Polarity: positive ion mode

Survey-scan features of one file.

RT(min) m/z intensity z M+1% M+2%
3.35 231.168 2.2e2 - - -
3.36 128.953 5.1e1 - - -
3.41 113.966 5.8e1 - - -
3.45 130.968 6.0e1 - - -
3.46 693.078 5.7e1 - - -
3.51 611.155 9.8e1 - - -
3.55 457.115 7.1e1 - - -
3.57 438.196 1.1e2 - - -
3.58 295.133 5.4e1 - - -
3.60 582.154 2.4e3 1 30 6
3.60 1161.294 2.9e2 1 60 -
3.60 608.109 1.1e2 2 51 -
3.60 327.204 8.9e1 - - -
3.60 579.131 8.3e1 - - -
3.61 580.141 1.5e2 - - -
3.61 613.140 1.4e2 - - -
3.63 438.190 1.3e2 - - -
3.63 436.175 7.7e1 - - -
3.65 177.059 8.6e1 1 8 -
3.67 449.112 7.2e1 - - -
3.67 467.123 6.6e1 - - -
3.70 401.159 1.1e2 - - -
3.77 408.180 1.3e2 - - -
3.78 265.158 8.8e1 - - -
3.79 595.161 2.1e2 1 32 27
3.80 681.073 5.6e1 1 44 -
3.81 583.157 7.2e2 - - -
3.81 1161.292 2.2e2 - - -
3.81 608.105 9.8e1 2 43 -
3.81 406.163 9.7e1 - - -
3.81 579.132 8.9e1 - - -
3.81 1214.205 8.3e1 - - -
3.81 607.602 6.5e1 - - -
3.81 563.131 9.3e1 - - -
3.81 579.141 9.2e1 - - -
3.83 727.211 9.6e1 1 36 -
3.84 406.168 8.9e1 - - -
3.84 130.969 4.9e1 - - -
3.85 581.143 5.1e3 1 48 -
3.85 408.181 1.7e2 - - -
3.86 563.139 1.6e2 - - -
3.86 580.142 1.6e2 - - -
3.86 613.143 1.4e2 - - -
3.86 1215.210 8.2e1 - - -
3.86 1163.303 7.6e1 - - -
3.86 635.070 5.6e1 - - -
3.86 614.136 5.1e1 - - -
3.86 1161.293 2.8e2 - - -
3.86 634.059 9.7e1 - - -
3.86 1741.438 7.8e1 - - -
3.86 583.360 6.4e1 - - -
3.87 1145.298 1.9e2 1 60 -
3.88 566.158 2.4e3 1 31 7
3.88 1129.310 1.1e2 - - -
3.88 1198.219 4.9e1 1 96 -
3.89 547.140 1.7e2 - - -
3.89 592.114 5.7e1 - - -
3.90 233.085 7.4e1 - - -
3.92 612.166 3.3e3 1 33 8
3.92 610.155 2.1e2 - - -
3.92 665.083 1.7e2 - - -
3.92 1221.314 1.7e2 - - -
3.92 643.146 1.5e2 - - -
3.92 1274.227 1.4e2 1 84 -
3.92 612.928 9.1e1 - - -
3.92 209.156 6.3e1 - - -
3.92 1223.324 5.9e1 - - -
3.93 449.106 2.1e2 1 20 -
3.93 609.146 1.0e2 - - -
3.93 667.093 5.3e1 - - -
3.94 664.077 1.6e2 - - -
3.96 130.970 4.9e1 - - -
3.97 757.214 8.3e1 1 32 -
3.97 113.966 5.3e1 - - -
3.97 422.162 8.8e1 - - -
3.97 727.205 7.4e1 - - -
4.00 337.052 1.2e3 - - -
4.00 595.165 6.5e2 1 31 7
4.00 355.068 2.1e2 1 17 -
4.00 435.978 7.7e1 - - -
4.01 338.060 2.7e2 1 27 -
4.01 353.054 4.9e1 - - -
4.03 652.811 1.2e2 - - -
4.03 272.116 5.2e1 - - -
4.05 618.070 5.1e1 - - -
4.06 565.145 5.0e3 - - -
4.06 566.158 2.0e3 1 30 6
4.06 245.187 1.7e2 - - -
4.06 547.144 1.2e2 - - -
4.07 956.129 7.3e1 - - -
4.08 727.209 1.9e2 1 32 -
4.08 340.073 6.8e2 1 23 -
4.08 730.045 2.0e2 1 44 -
4.08 437.994 1.3e2 - - -
4.08 787.223 1.1e2 - - -
4.08 677.132 5.2e1 - - -
4.10 612.157 5.9e1 - - -
4.12 449.102 2.2e3 - - -
4.12 450.112 6.4e2 1 31 7
4.12 151.039 6.8e1 - - -
4.15 618.068 1.0e2 - - -
4.15 619.077 7.2e1 - - -
4.16 565.132 6.3e3 - - -
4.16 566.157 3.2e3 1 30 7
4.16 1183.216 1.4e2 1 39 39
4.16 1693.440 1.2e2 - - -
4.16 548.151 9.7e1 - - -
4.16 567.349 8.1e1 - - -
4.16 587.146 7.2e1 - - -
4.17 664.070 6.2e1 1 67 -
4.19 181.050 6.3e1 - - -
4.23 757.222 6.5e1 - - -
4.25 130.967 6.4e1 - - -
4.26 236.182 3.6e2 1 14 -
4.28 617.152 7.0e1 - - -
4.29 596.171 4.2e3 1 33 9
4.29 433.115 3.2e2 1 27 -
4.29 648.078 2.6e2 - - -
4.29 649.081 1.8e2 1 31 -
4.29 1243.242 1.8e2 1 51 -
4.33 338.089 2.3e2 - - -
4.34 480.222 7.3e2 1 28 -
4.38 565.157 2.5e2 - - -
4.38 179.072 1.3e2 - - -
4.38 197.082 1.0e2 - - -
4.39 757.198 4.4e3 1 36 12
4.39 760.214 1.8e2 - - -
4.41 787.205 6.5e3 1 36 12
4.41 463.121 1.7e2 1 22 -
4.41 679.093 1.5e2 - - -
4.41 1412.383 7.9e1 - - -
4.42 626.182 4.0e3 1 33 8
4.42 482.237 5.4e2 - - -
4.42 463.127 1.9e2 - - -
4.42 678.086 1.8e2 - - -
4.42 1302.256 9.7e1 1 82 49
4.42 647.155 6.1e1 - - -
4.42 1464.290 5.1e1 1 121 -
4.46 480.224 5.6e2 1 27 -
4.50 482.238 3.6e2 - - -
4.52 801.217 1.1e2 1 31 -
4.52 683.145 8.1e2 1 31 -
4.52 596.168 1.0e2 - - -
4.52 653.136 9.9e1 - - -
4.53 579.176 7.2e1 - - -
4.56 433.112 5.1e2 1 28 -
4.57 496.216 4.8e1 - - -
4.57 609.184 5.8e1 1 32 -
4.58 757.194 8.9e1 - - -
4.61 347.166 6.8e1 - - -
4.62 577.156 5.5e1 1 35 -
4.63 339.072 2.4e2 1 22 -
4.64 323.130 1.0e2 - - -
4.65 503.190 6.4e2 1 32 9
4.65 341.140 1.8e2 - - -
4.65 311.126 1.6e2 - - -
4.65 669.169 1.1e2 - - -
4.65 538.225 1.1e2 - - -
4.65 358.141 9.3e1 - - -
4.66 757.197 2.6e2 - - -
4.66 520.190 1.4e2 1 26 -
4.66 538.231 1.2e2 - - -
4.68 787.205 1.6e2 1 50 -
4.68 147.043 2.4e2 - - -
4.69 577.147 6.2e1 - - -
4.71 463.124 5.9e2 1 22 -
4.73 449.110 3.0e2 - - -
4.74 130.969 5.6e1 - - -
4.76 321.061 9.9e1 - - -
4.76 128.954 5.1e1 - - -
4.79 577.153 6.9e1 - - -
4.80 130.966 5.1e1 - - -
4.81 595.162 8.7e1 - - -
4.84 147.045 8.7e1 - - -
4.85 802.226 4.8e3 1 34 10
4.85 854.133 8.8e1 - - -
4.85 1602.432 5.7e1 - - -
4.85 823.199 5.3e1 - - -
4.85 741.201 3.2e3 1 40 11
4.86 331.080 7.2e2 1 22 -
4.86 177.055 9.4e1 1 13 -
4.86 1571.424 8.7e1 1 99 -
4.86 1541.426 7.0e1 1 116 -
4.87 493.131 8.9e2 1 29 -
4.87 776.221 9.1e1 - - -
4.87 1263.341 5.6e1 1 68 -
4.88 772.215 5.0e3 1 33 9
4.88 825.136 1.4e2 1 43 31
4.88 824.128 1.0e2 - - -
4.88 1594.333 6.9e1 1 106 -
4.88 413.069 6.0e1 - - -
4.89 825.123 1.2e2 - - -
4.89 797.662 6.4e1 2 82 -
4.90 655.188 5.4e2 1 37 -
4.90 347.080 1.3e2 - - -
4.90 385.130 1.2e2 - - -
4.93 595.160 6.7e1 - - -
4.94 207.064 6.5e1 - - -
4.96 515.156 3.5e2 - - -
4.96 567.168 6.7e1 - - -
